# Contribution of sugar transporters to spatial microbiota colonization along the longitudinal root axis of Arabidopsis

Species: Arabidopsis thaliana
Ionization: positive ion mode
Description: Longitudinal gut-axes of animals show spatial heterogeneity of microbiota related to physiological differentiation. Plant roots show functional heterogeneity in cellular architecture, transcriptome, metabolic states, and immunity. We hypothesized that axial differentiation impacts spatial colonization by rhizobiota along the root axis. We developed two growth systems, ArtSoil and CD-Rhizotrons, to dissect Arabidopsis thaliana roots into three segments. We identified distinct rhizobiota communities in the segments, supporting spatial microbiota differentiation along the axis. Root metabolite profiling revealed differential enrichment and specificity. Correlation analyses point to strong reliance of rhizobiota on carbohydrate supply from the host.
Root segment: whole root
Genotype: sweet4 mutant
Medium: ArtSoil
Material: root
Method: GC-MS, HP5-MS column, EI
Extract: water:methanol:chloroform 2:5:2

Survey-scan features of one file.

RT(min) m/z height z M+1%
5.12 163.0 4.4e4 1 18
5.13 86.0 2.9e4 - -
5.13 176.1 2.5e5 1 17
5.13 146.1 1.5e5 - -
5.13 191.1 3.1e4 - -
5.14 171.1 6.1e5 1 17
5.14 186.1 3.8e4 1 19
5.15 151.0 3.0e5 1 15
5.15 258.0 6.8e4 1 19
5.15 204.1 6.3e4 1 19
5.15 131.0 5.5e4 - -
5.15 110.0 4.9e4 - -
5.15 66.0 3.8e4 - -
5.15 135.0 2.5e4 - -
5.15 192.0 2.4e4 1 20
5.34 184.0 5.3e5 1 11
5.34 134.0 3.9e5 1 10
5.34 77.0 3.8e5 1 13
5.34 214.0 2.7e5 1 12
5.34 229.1 1.1e5 1 14
5.34 103.0 9.0e4 - -
5.34 143.0 6.8e4 1 9
5.34 140.0 5.0e4 1 6
5.34 120.0 3.8e4 1 12
5.34 118.0 2.5e4 - -
5.37 73.1 4.0e5 1 10
5.37 200.0 3.7e5 1 13
5.37 108.0 4.9e4 1 10
5.37 89.0 4.6e4 - -
5.37 199.0 3.3e4 - -
5.37 88.0 3.1e4 - -
5.37 80.0 3.0e4 - -
5.39 147.0 4.1e5 1 16
5.39 191.1 5.4e4 1 19
5.39 103.0 3.6e4 - -
5.39 66.0 2.6e4 - -
5.40 281.0 9.7e4 1 28
5.40 263.1 2.7e4 1 27
5.40 221.1 1.1e5 1 23
5.51 71.1 2.7e4 - -
